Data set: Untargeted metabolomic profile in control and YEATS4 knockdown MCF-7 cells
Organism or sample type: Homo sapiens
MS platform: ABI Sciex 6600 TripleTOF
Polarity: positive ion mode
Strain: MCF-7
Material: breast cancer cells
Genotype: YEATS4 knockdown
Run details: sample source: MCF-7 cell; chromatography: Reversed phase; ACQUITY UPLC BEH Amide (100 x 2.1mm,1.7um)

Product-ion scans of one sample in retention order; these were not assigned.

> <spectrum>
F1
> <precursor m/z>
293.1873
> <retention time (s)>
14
m/e, INTENSITY
43.014, 999
149.016, 999
101.053, 666
125.063, 666
167.191, 666
276.082, 666
122.895, 333
123.019, 333
128.923, 333
133.098, 333

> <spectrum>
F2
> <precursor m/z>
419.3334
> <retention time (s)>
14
m/e, INTENSITY
71.086, 999
149.028, 753
85.104, 471
57.071, 208
402.077, 81
43.053, 61
127.150, 41
272.895, 41
336.038, 41
130.950, 20

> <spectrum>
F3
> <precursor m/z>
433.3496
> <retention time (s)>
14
m/e, INTENSITY
57.071, 999
71.090, 999
85.104, 999
149.030, 749
89.061, 500
296.844, 500
363.105, 500
387.238, 500
416.044, 500
423.715, 500

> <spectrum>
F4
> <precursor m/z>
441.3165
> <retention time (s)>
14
m/e, INTENSITY
111.049, 999
118.081, 999
193.098, 999
361.887, 999
374.940, 999
153.916, 500
159.184, 500
161.183, 500
164.047, 500
169.980, 500

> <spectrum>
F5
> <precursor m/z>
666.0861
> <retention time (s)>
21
m/e, INTENSITY
514.026, 999
610.360, 999
136.050, 777
372.975, 777
509.001, 777
652.776, 777
388.987, 611
390.983, 611
493.987, 611
501.030, 611

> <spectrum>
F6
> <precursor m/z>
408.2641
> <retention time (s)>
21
m/e, INTENSITY
390.219, 999
149.013, 799
71.082, 599
223.095, 599
57.068, 400
85.057, 400
89.055, 400
121.037, 400
130.148, 400
136.052, 400

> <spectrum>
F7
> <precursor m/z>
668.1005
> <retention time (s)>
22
m/e, INTENSITY
516.078, 999
668.106, 977
503.071, 314
375.002, 236
390.992, 236
537.260, 236
651.099, 236
90.098, 157
117.867, 157
119.028, 157

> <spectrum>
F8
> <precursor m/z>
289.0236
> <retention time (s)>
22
m/e, INTENSITY
209.062, 999
223.988, 500
42.975, 250
50.928, 250
77.997, 250
88.075, 250
97.086, 250
98.920, 250
123.063, 250
153.132, 250

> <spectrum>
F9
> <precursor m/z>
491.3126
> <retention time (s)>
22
m/e, INTENSITY
379.183, 999
435.234, 690
57.072, 366
323.121, 293
149.099, 219
205.161, 166
267.048, 133
245.969, 67
285.951, 67
286.146, 67

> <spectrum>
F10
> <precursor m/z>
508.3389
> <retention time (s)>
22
m/e, INTENSITY
435.251, 999
379.181, 965
491.308, 604
57.071, 391
191.852, 157
323.103, 157
393.196, 157
158.094, 78
189.046, 78
196.898, 78

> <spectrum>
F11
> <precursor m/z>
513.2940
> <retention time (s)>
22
m/e, INTENSITY
513.291, 999
247.753, 400
298.214, 400
435.249, 400
166.105, 200
166.853, 200
172.120, 200
178.836, 200
179.026, 200
182.877, 200

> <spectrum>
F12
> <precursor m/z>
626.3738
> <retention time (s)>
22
m/e, INTENSITY
136.068, 999
346.118, 500
355.086, 500
124.156, 250
127.011, 250
130.097, 250
140.097, 250
144.002, 250
153.906, 250
158.895, 250

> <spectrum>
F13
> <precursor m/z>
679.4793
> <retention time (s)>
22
m/e, INTENSITY
200.941, 999
470.000, 999
511.249, 999
567.322, 999
147.162, 500
147.883, 500
154.980, 500
159.023, 500
167.025, 500
175.116, 500

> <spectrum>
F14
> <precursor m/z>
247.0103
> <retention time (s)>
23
m/e, INTENSITY
136.054, 999
105.049, 130
119.854, 130
170.010, 130
197.104, 130
202.179, 130
202.953, 130
204.170, 130
218.026, 130
237.099, 130

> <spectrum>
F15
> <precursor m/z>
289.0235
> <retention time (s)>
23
m/e, INTENSITY
209.060, 999
136.070, 666
56.909, 333
84.045, 333
135.088, 333
183.121, 333
190.153, 333
202.914, 333
203.062, 333
211.170, 333

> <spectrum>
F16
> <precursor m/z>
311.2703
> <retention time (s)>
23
m/e, INTENSITY
223.982, 999
57.071, 372
251.002, 298
149.097, 223
294.064, 223
136.065, 149
55.054, 74
60.999, 74
70.885, 74
78.085, 74

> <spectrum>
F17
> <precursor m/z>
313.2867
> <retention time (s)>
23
m/e, INTENSITY
136.063, 999
91.055, 749
233.107, 500
57.072, 250
65.024, 250
97.104, 250
99.929, 250
101.895, 250
149.027, 250
151.053, 250

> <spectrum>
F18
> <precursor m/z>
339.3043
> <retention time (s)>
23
m/e, INTENSITY
55.055, 999
89.038, 999
123.060, 999
255.084, 999
257.104, 999
41.928, 500
57.069, 500
57.976, 500
67.056, 500
69.071, 500

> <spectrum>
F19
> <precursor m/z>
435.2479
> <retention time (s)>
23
m/e, INTENSITY
280.127, 999
339.061, 999
354.207, 999
355.139, 999
71.060, 500
72.059, 500
74.893, 500
96.133, 500
96.981, 500
135.120, 500

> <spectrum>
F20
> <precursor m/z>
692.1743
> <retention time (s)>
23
m/e, INTENSITY
692.170, 999
159.954, 202
382.123, 202
649.396, 202
652.545, 202
133.026, 101
141.141, 101
151.198, 101
154.136, 101
161.117, 101

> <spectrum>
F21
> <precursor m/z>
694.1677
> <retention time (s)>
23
m/e, INTENSITY
694.168, 999
407.846, 28
500.012, 28
201.853, 14
205.906, 14
207.043, 14
232.054, 14
233.105, 14
250.822, 14
251.131, 14

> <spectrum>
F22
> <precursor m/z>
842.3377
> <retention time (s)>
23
m/e, INTENSITY
473.975, 999
842.344, 334
694.179, 93
318.216, 46
619.462, 46
649.941, 46
743.165, 46
207.818, 23
237.921, 23
240.010, 23

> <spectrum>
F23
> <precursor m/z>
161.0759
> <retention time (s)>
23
m/e, INTENSITY
77.036, 999
119.051, 999
132.058, 999
91.058, 500
105.042, 500
106.061, 500
124.966, 500
40.929, 428
53.892, 428
58.954, 428

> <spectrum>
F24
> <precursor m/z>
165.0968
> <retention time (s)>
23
m/e, INTENSITY
67.054, 999
119.089, 999
120.050, 999
132.059, 999
59.942, 500
66.037, 500
68.024, 500
79.058, 500
93.040, 500
103.089, 500

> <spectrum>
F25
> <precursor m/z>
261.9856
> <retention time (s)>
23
m/e, INTENSITY
201.069, 999
234.088, 999
44.962, 500
84.045, 500
87.986, 500
97.058, 500
136.056, 500
166.011, 500
177.857, 500
179.864, 500

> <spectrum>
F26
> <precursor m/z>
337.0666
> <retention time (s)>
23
m/e, INTENSITY
337.064, 999
255.084, 164
83.087, 17
154.090, 17
182.086, 17
246.302, 17
256.116, 17
257.106, 17
273.106, 17
70.040, 9

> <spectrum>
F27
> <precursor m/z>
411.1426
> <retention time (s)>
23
m/e, INTENSITY
289.075, 999
394.086, 999
48.921, 500
58.935, 500
64.998, 500
68.060, 500
79.046, 500
87.898, 500
110.084, 500
121.094, 500

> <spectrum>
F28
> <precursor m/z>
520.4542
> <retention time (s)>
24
m/e, INTENSITY
520.458, 999
473.446, 341
417.381, 110
46.069, 74
351.343, 74
419.246, 74
65.960, 37
89.056, 37
131.929, 37
133.096, 37

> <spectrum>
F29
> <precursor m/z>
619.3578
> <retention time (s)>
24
m/e, INTENSITY
369.363, 999
520.451, 999
180.126, 500
250.998, 500
417.381, 500
473.449, 500
521.401, 500
549.782, 500
613.370, 500
619.354, 500

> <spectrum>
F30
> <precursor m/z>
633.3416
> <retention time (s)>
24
m/e, INTENSITY
606.335, 999
250.993, 895
588.317, 679
561.303, 522
383.349, 315
265.010, 266
365.339, 207
579.312, 190
109.104, 123
159.126, 92
